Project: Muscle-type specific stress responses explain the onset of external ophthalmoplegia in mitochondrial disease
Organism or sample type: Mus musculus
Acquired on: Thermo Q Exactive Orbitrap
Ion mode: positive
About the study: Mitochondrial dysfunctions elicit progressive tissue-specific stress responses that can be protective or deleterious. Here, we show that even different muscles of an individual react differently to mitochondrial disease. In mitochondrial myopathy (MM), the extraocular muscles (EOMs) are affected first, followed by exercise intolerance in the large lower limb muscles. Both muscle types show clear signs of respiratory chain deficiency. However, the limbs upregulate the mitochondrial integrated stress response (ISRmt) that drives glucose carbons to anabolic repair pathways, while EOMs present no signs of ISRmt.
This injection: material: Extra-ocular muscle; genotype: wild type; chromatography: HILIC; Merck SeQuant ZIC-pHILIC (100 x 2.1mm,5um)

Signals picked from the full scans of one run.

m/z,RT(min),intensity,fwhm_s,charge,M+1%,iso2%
137.046,4.66,1.6e5,42,-,-,-
265.176,4.66,1.4e5,18,-,-,-
245.150,4.66,1.4e5,47,-,-,-
172.169,4.66,9.2e4,51,-,-,-
186.076,4.66,9.1e4,19,-,-,-
74.060,4.68,5.7e5,42,-,-,-
461.210,4.68,2.9e5,18,1,22,-
98.024,4.68,1.5e5,23,-,-,-
288.180,4.68,1.4e5,20,-,-,-
59.073,4.68,1.3e5,25,-,-,-
204.087,4.68,1.2e5,19,-,-,-
232.119,4.68,1.1e5,25,-,-,-
284.162,4.68,9.5e4,20,-,-,-
286.103,4.68,8.4e4,12,-,-,-
71.049,4.70,1.1e5,8,-,-,-
164.067,4.70,9.6e4,60,-,-,-
284.197,4.70,8.5e4,21,-,-,-
197.056,4.70,8.1e4,12,-,-,-
220.109,4.72,6.1e5,19,-,-,-
85.028,4.72,1.9e5,9,-,-,-
144.102,4.72,1.8e5,69,-,-,-
408.209,4.72,1.1e5,46,-,-,-
220.029,4.72,1.0e5,14,-,-,-
390.223,4.72,9.2e4,20,-,-,-
88.022,4.72,9.1e4,19,-,-,-
59.061,4.74,1.6e6,5,-,-,-
252.163,4.74,7.9e5,16,1,11,-
220.129,4.74,6.7e5,15,-,-,-
220.103,4.74,3.4e5,11,-,-,-
232.138,4.74,2.4e5,8,-,-,-
236.113,4.74,2.1e5,13,-,-,-
246.114,4.74,1.7e5,20,-,-,-
214.180,4.74,1.2e5,58,-,-,-
223.125,4.74,9.2e4,23,-,-,-
118.091,4.74,9.0e4,19,-,-,-
243.103,4.76,2.6e5,19,-,-,-
240.102,4.76,2.1e5,15,-,-,-
419.315,4.76,2.0e5,56,-,-,-
196.170,4.76,1.8e5,39,-,-,-
99.055,4.76,1.3e5,16,-,-,-
321.247,4.76,1.3e5,26,-,-,-
122.081,4.76,1.1e5,19,-,-,-
232.248,4.76,9.9e4,19,-,-,-
163.075,4.76,9.4e4,32,-,-,-
189.149,4.76,9.1e4,49,-,-,-
241.203,4.76,9.0e4,25,-,-,-
55.029,4.76,9.0e4,25,-,-,-
283.154,4.76,8.9e4,33,-,-,-
181.122,4.76,8.9e4,11,-,-,-
186.185,4.76,8.7e4,44,-,-,-
267.159,4.76,8.6e4,43,-,-,-
235.162,4.76,8.3e4,18,-,-,-
110.060,4.78,3.3e5,13,-,-,-
59.073,4.78,1.7e5,15,-,-,-
71.049,4.78,1.6e5,15,-,-,-
100.112,4.78,9.6e4,32,-,-,-
300.181,4.78,8.2e4,14,-,-,-
182.048,4.80,3.5e5,26,-,-,-
98.060,4.80,1.3e5,8,-,-,-
129.066,4.80,9.8e4,30,-,-,-
244.227,4.80,9.4e4,27,-,-,-
226.180,4.80,8.4e4,11,-,-,-
158.092,4.82,2.9e5,19,-,-,-
85.028,4.82,2.8e5,11,-,-,-
195.138,4.82,1.1e5,36,-,-,-
262.128,4.82,1.0e5,16,-,-,-
332.185,4.82,9.9e4,37,-,-,-
209.117,4.82,8.3e4,19,-,-,-
239.139,4.84,1.8e6,111,-,-,-
376.233,4.84,8.0e5,30,1,20,-
173.081,4.84,4.7e5,22,-,-,-
339.345,4.84,1.2e5,55,-,-,-
206.102,4.84,1.1e5,25,-,-,-
60.081,4.84,1.0e5,53,-,-,-
58.038,4.84,9.8e4,16,-,-,-
233.152,4.85,2.9e5,14,-,-,-
223.133,4.85,9.4e4,35,-,-,-
58.065,4.87,3.5e5,47,-,-,-
193.134,4.87,2.7e5,53,-,-,-
171.102,4.87,1.3e5,27,-,-,-
260.095,4.87,1.1e5,12,-,-,-
159.076,4.87,8.7e4,16,-,-,-
151.062,4.87,8.4e4,11,-,-,-
232.164,4.89,6.1e5,14,-,-,-
143.070,4.89,2.9e5,23,-,-,-
315.158,4.89,1.1e5,29,-,-,-
202.191,4.89,9.4e4,15,-,-,-
121.101,4.89,9.1e4,28,-,-,-
261.181,4.89,8.5e4,16,-,-,-
113.035,4.91,1.8e5,13,-,-,-
316.176,4.91,8.8e4,15,-,-,-
256.166,4.93,1.7e5,49,-,-,-
205.118,4.93,1.4e5,23,-,-,-
255.145,4.93,1.3e5,15,-,-,-
253.128,4.95,4.1e5,14,-,-,-
419.131,4.95,4.0e5,26,-,-,-
276.127,4.95,2.2e5,20,1,23,-
230.085,4.95,9.6e4,7,-,-,-
82.053,4.97,1.6e6,36,-,-,-
234.097,4.97,1.5e5,11,-,-,-
229.107,4.97,1.2e5,26,-,-,-
299.258,4.97,1.1e5,44,-,-,-
64.016,4.97,8.1e4,15,-,-,-
59.061,4.99,1.9e6,14,-,-,-
247.117,4.99,1.2e5,16,-,-,-
171.042,4.99,1.0e5,19,-,-,-
120.066,4.99,9.2e4,40,-,-,-
179.118,5.01,1.6e5,26,-,-,-
178.053,5.03,7.9e5,21,1,7,-
123.080,5.03,1.0e5,12,-,-,-
129.055,5.03,9.8e4,46,-,-,-
160.133,5.05,8.2e5,37,1,11,-
147.065,5.05,7.8e5,24,-,-,-
103.050,5.05,1.5e5,11,-,-,-
107.070,5.05,1.3e5,12,-,-,-
265.128,5.05,1.2e5,20,-,-,-
271.042,5.05,1.0e5,6,-,-,-
260.149,5.05,8.8e4,27,-,-,-
320.207,5.05,8.2e4,22,-,-,-
183.138,5.05,8.2e4,35,-,-,-
119.070,5.07,4.3e5,22,-,-,-
252.108,5.07,3.4e5,14,-,-,-
103.039,5.07,2.5e5,26,-,-,-
168.033,5.07,1.6e5,15,-,-,-
189.087,5.07,1.1e5,23,-,-,-
420.134,5.07,1.1e5,13,-,-,-
126.022,5.07,1.0e5,13,-,-,-
166.079,5.09,2.9e5,19,-,-,-
290.135,5.09,1.8e5,16,-,-,-
200.092,5.09,1.1e5,16,-,-,-
154.086,5.09,1.1e5,33,-,-,-
180.049,5.11,9.2e4,8,-,-,-
122.096,5.11,8.5e4,40,-,-,-
215.139,5.13,4.9e5,26,-,-,-
243.159,5.13,1.0e5,26,-,-,-
230.139,5.15,1.9e6,21,1,13,-
461.181,5.15,5.0e5,28,-,-,-
277.184,5.15,3.2e5,22,-,-,-
160.062,5.15,3.1e5,32,-,-,-
87.044,5.15,2.9e5,31,-,-,-
172.119,5.15,2.3e5,16,-,-,-
257.113,5.15,1.4e5,21,-,-,-
171.138,5.15,1.3e5,13,-,-,-
155.107,5.15,1.0e5,55,-,-,-
83.056,5.15,1.0e5,86,-,-,-
73.028,5.15,9.6e4,16,-,-,-
131.090,5.15,8.3e4,23,-,-,-
119.035,5.17,4.4e5,29,-,-,-
149.117,5.17,3.4e5,77,-,-,-
301.139,5.17,2.5e5,30,-,-,-
294.100,5.17,1.6e5,22,-,-,-
89.060,5.17,1.5e5,30,-,-,-
177.088,5.17,1.5e5,12,-,-,-
279.159,5.17,1.3e5,62,-,-,-
143.107,5.17,1.3e5,33,-,-,-
141.091,5.17,1.3e5,43,-,-,-
61.028,5.17,1.2e5,19,-,-,-
112.039,5.17,1.0e5,12,-,-,-
120.090,5.17,1.0e5,27,-,-,-
213.094,5.17,9.1e4,23,-,-,-
167.091,5.19,4.3e5,14,-,-,-
128.107,5.19,2.6e5,24,-,-,-
309.130,5.19,1.6e5,12,-,-,-
71.013,5.19,1.4e5,10,-,-,-
57.033,5.19,1.1e5,23,-,-,-
71.012,5.19,8.1e4,9,-,-,-
86.096,5.21,5.3e5,31,-,-,-
114.091,5.21,3.0e5,68,-,-,-
178.072,5.21,2.2e5,13,-,-,-
173.092,5.21,2.0e5,31,-,-,-
69.033,5.21,1.2e5,17,-,-,-
180.159,5.21,1.1e5,78,-,-,-
67.025,5.22,4.1e5,22,-,-,-
331.002,5.22,2.1e5,8,-,-,-
185.117,5.22,1.6e5,43,-,-,-
67.029,5.22,1.5e5,20,-,-,-
85.040,5.22,1.3e5,20,-,-,-
99.055,5.22,1.2e5,14,-,-,-
95.024,5.22,1.1e5,15,-,-,-
202.144,5.22,1.1e5,54,-,-,-
267.755,5.22,1.0e5,15,-,-,-
143.082,5.22,9.1e4,12,-,-,-
268.089,5.24,2.0e6,21,-,-,-
132.077,5.24,2.1e5,21,-,-,-
267.638,5.24,1.5e5,20,-,-,-
304.175,5.24,1.4e5,22,-,-,-
462.184,5.24,1.2e5,16,-,-,-
197.154,5.24,1.1e5,63,-,-,-
223.048,5.24,9.6e4,29,-,-,-
268.222,5.26,4.0e5,14,-,-,-
205.143,5.26,2.9e5,79,-,-,-
127.050,5.26,2.7e5,17,-,-,-
73.028,5.26,2.1e5,15,-,-,-
162.112,5.26,1.7e5,22,-,-,-
61.029,5.26,1.6e5,19,-,-,-
201.112,5.26,1.4e5,15,-,-,-
256.175,5.26,1.3e5,16,-,-,-
133.049,5.26,9.1e4,22,-,-,-
149.092,5.28,3.8e5,14,-,-,-
268.076,5.28,3.1e5,16,-,-,-
73.065,5.28,2.2e5,79,-,-,-
57.034,5.28,2.2e5,16,-,-,-
506.235,5.28,2.1e5,16,-,-,-
258.109,5.28,1.9e5,20,-,-,-
257.149,5.28,1.1e5,7,-,-,-
97.991,5.28,1.1e5,41,-,-,-
216.142,5.28,1.0e5,12,-,-,-
69.045,5.30,1.6e6,14,-,-,-
75.100,5.30,2.7e5,95,-,-,-
123.117,5.32,3.9e5,33,-,-,-
268.140,5.32,2.0e5,19,-,-,-
59.049,5.32,1.1e5,33,-,-,-
122.096,5.32,9.1e4,14,-,-,-
184.170,5.34,1.4e6,20,1,10,-
141.066,5.34,1.2e6,10,-,-,-
139.072,5.34,7.7e5,7,-,-,-
158.154,5.34,6.5e5,274,-,-,-
193.143,5.34,5.0e5,101,-,-,-
207.133,5.34,4.8e5,8,-,-,-
132.066,5.34,4.5e5,25,-,-,-
241.058,5.34,4.3e5,28,-,-,-
217.107,5.34,3.9e5,71,-,-,-
274.165,5.34,2.7e5,20,-,-,-
159.076,5.34,2.4e5,33,-,-,-
123.040,5.34,2.3e5,12,-,-,-
167.107,5.34,2.3e5,69,-,-,-
149.023,5.34,2.3e5,25,-,-,-
371.315,5.34,1.7e5,119,-,-,-
170.118,5.34,1.6e5,22,-,-,-
214.180,5.34,1.6e5,16,-,-,-
165.091,5.34,1.5e5,28,-,-,-
198.043,5.34,1.4e5,3,-,-,-
211.133,5.34,1.4e5,25,-,-,-
180.102,5.34,1.4e5,35,-,-,-
195.088,5.34,1.4e5,16,-,-,-
140.071,5.34,1.3e5,15,-,-,-
196.080,5.34,1.2e5,8,-,-,-
176.092,5.34,1.2e5,26,-,-,-
195.138,5.34,1.2e5,14,-,-,-
197.092,5.34,1.1e5,63,-,-,-
214.099,5.34,1.1e5,36,-,-,-
288.253,5.34,1.0e5,21,-,-,-
290.160,5.34,1.0e5,12,-,-,-
377.236,5.34,9.8e4,9,-,-,-
200.092,5.34,9.4e4,12,-,-,-
169.122,5.34,8.8e4,26,-,-,-
199.169,5.34,8.4e4,27,-,-,-
144.982,5.36,7.9e5,89,-,-,-
199.037,5.36,1.9e5,14,-,-,-
242.284,5.36,1.4e5,14,-,-,-
584.196,5.38,5.4e5,15,-,-,-
268.153,5.38,1.5e5,5,-,-,-
313.175,5.38,1.4e5,50,-,-,-
117.091,5.38,1.1e5,15,-,-,-
114.055,5.40,2.8e5,27,-,-,-
420.163,5.40,1.6e5,13,-,-,-
339.081,5.40,1.1e5,13,-,-,-
310.222,5.40,9.8e4,7,-,-,-
82.053,5.42,1.8e6,35,-,-,-
69.045,5.42,1.1e6,5,-,-,-
124.112,5.42,7.9e5,16,1,12,-
139.050,5.42,4.8e5,16,-,-,-
139.073,5.42,3.3e5,9,-,-,-
111.055,5.42,9.9e4,8,-,-,-
199.096,5.42,9.6e4,8,-,-,-
102.055,5.42,8.9e4,22,-,-,-
136.104,5.42,8.7e4,19,-,-,-
504.175,5.44,1.3e5,27,-,-,-
124.059,5.44,1.1e5,15,-,-,-
228.232,5.46,4.3e5,43,-,-,-
276.268,5.46,2.6e5,29,-,-,-
139.042,5.46,1.9e5,15,-,-,-
332.185,5.46,1.3e5,19,-,-,-
136.072,5.46,1.0e5,9,-,-,-
388.342,5.46,9.1e4,23,-,-,-
180.032,5.48,4.3e5,25,-,-,-
314.091,5.48,1.6e5,14,-,-,-
452.154,5.48,8.6e4,15,-,-,-
129.102,5.48,8.5e4,28,-,-,-
137.059,5.50,9.2e5,25,1,7,-
239.128,5.52,1.1e5,19,-,-,-
164.067,5.52,9.8e4,15,-,-,-
173.128,5.52,9.7e4,22,-,-,-
96.044,5.54,2.8e5,18,-,-,-
126.066,5.54,2.0e5,16,-,-,-
136.069,5.54,1.6e5,16,-,-,-
216.196,5.54,1.1e5,26,-,-,-
347.150,5.57,1.6e5,14,-,-,-
117.066,5.59,2.1e5,16,-,-,-
100.112,5.59,1.0e5,51,-,-,-
118.082,5.59,1.0e5,13,-,-,-
167.091,5.61,2.1e5,7,-,-,-
115.063,5.63,4.4e5,5,-,-,-
114.061,5.63,2.5e5,6,-,-,-
58.065,5.63,2.2e5,13,-,-,-
186.076,5.63,9.8e4,14,-,-,-
115.087,5.63,9.4e4,9,-,-,-
141.066,5.65,1.5e6,19,1,8,-
381.163,5.65,3.5e5,14,1,16,-
413.258,5.65,2.0e5,26,-,-,-
146.118,5.67,5.8e5,26,-,-,-
271.092,5.67,2.4e5,15,-,-,-
182.081,5.67,2.0e5,27,-,-,-
136.048,5.67,1.8e5,6,-,-,-
118.091,5.67,1.2e5,18,-,-,-
402.225,5.67,9.6e4,27,-,-,-
138.055,5.67,8.5e4,33,-,-,-
207.133,5.69,2.9e5,15,-,-,-
430.158,5.69,1.2e5,12,-,-,-
249.121,5.71,1.3e5,14,-,-,-
372.186,5.71,8.8e4,18,-,-,-
85.028,5.73,1.2e5,12,-,-,-
111.092,5.73,8.6e4,8,-,-,-
242.113,5.75,9.7e5,22,1,11,-
86.071,5.75,4.0e5,8,-,-,-
136.048,5.75,2.8e5,13,-,-,-
282.191,5.75,2.0e5,28,-,-,-
152.022,5.75,1.9e5,16,-,-,-
227.138,5.75,1.4e5,7,-,-,-
82.053,5.77,1.8e6,19,-,-,-
191.081,5.77,8.3e4,20,-,-,-
120.081,5.79,1.8e6,5,-,-,-
115.063,5.79,1.4e6,15,1,5,-
61.040,5.79,4.2e5,33,-,-,-
85.028,5.79,1.6e5,9,-,-,-
168.066,5.79,1.4e5,25,-,-,-
201.052,5.79,1.3e5,22,-,-,-
118.082,5.79,1.3e5,13,-,-,-
310.132,5.79,9.2e4,7,-,-,-
222.134,5.79,8.4e4,15,-,-,-
155.093,5.79,8.1e4,11,-,-,-
114.072,5.81,5.0e5,11,-,-,-
228.122,5.81,3.0e5,13,-,-,-
159.065,5.81,2.0e5,23,-,-,-
114.076,5.81,1.6e5,15,-,-,-
342.239,5.81,1.4e5,18,-,-,-
197.117,5.81,8.6e4,15,-,-,-
325.154,5.83,7.4e5,19,1,15,7
59.073,5.83,1.3e5,14,-,-,-
277.126,5.83,1.2e5,19,-,-,-
135.102,5.83,8.8e4,8,-,-,-
114.063,5.85,1.1e6,8,-,-,-
218.130,5.85,2.9e5,19,-,-,-
104.107,5.85,2.7e5,8,-,-,-
352.198,5.85,2.7e5,18,-,-,-
368.203,5.85,2.6e5,14,-,-,-
279.132,5.85,1.0e5,14,-,-,-
255.144,5.87,1.5e6,18,1,10,-
166.073,5.87,1.2e6,13,1,8,-
181.053,5.87,2.2e5,15,-,-,-
114.091,5.87,2.0e5,6,-,-,-
366.152,5.87,1.8e5,13,-,-,-
219.137,5.87,1.7e5,14,-,-,-
219.098,5.87,1.5e5,13,-,-,-
307.143,5.87,1.2e5,23,-,-,-
192.105,5.87,1.1e5,13,-,-,-
203.103,5.87,9.0e4,9,-,-,-
235.154,5.87,8.4e4,7,-,-,-
188.092,5.87,8.2e4,35,-,-,-
69.045,5.89,1.1e6,68,-,-,-
58.065,5.89,3.2e5,30,-,-,-
242.158,5.89,2.8e5,96,-,-,-
210.134,5.89,2.4e5,20,-,-,-
218.211,5.89,1.6e5,11,-,-,-
119.083,5.89,8.8e4,30,-,-,-
237.087,5.91,2.7e5,11,-,-,-
114.055,5.91,1.5e5,19,-,-,-
114.079,5.91,1.2e5,16,-,-,-
172.170,5.91,9.3e4,11,-,-,-
421.225,5.91,9.1e4,7,-,-,-
262.116,5.93,3.5e5,12,-,-,-
231.160,5.93,3.2e5,25,-,-,-
252.125,5.93,2.0e5,13,-,-,-
166.108,5.93,1.6e5,22,-,-,-
229.139,5.93,1.6e5,19,-,-,-
168.032,5.93,1.3e5,14,-,-,-
77.038,5.93,1.2e5,10,-,-,-
143.082,5.93,1.1e5,22,-,-,-
98.060,5.93,9.9e4,12,-,-,-
156.102,5.93,9.7e4,47,-,-,-
270.155,5.93,9.5e4,25,-,-,-
74.071,5.93,9.4e4,33,-,-,-
107.070,5.93,9.3e4,29,-,-,-
158.097,5.93,8.7e4,32,-,-,-
97.991,5.93,8.1e4,7,-,-,-
229.166,5.94,4.7e5,20,-,-,-
229.164,5.94,3.4e5,23,-,-,-
222.113,5.94,2.2e5,148,-,-,-
212.149,5.94,1.4e5,25,-,-,-
228.269,5.94,1.1e5,35,-,-,-
232.129,5.94,9.4e4,16,-,-,-
253.093,5.94,8.6e4,14,-,-,-
129.055,5.94,8.3e4,20,-,-,-
76.039,5.94,8.1e4,8,-,-,-
194.085,5.96,1.5e6,33,-,-,-
213.098,5.96,9.7e5,42,-,-,-
420.223,5.96,3.8e5,10,-,-,-
476.229,5.96,2.6e5,10,-,-,-
523.225,5.96,2.3e5,16,-,-,-
149.081,5.96,2.1e5,19,-,-,-
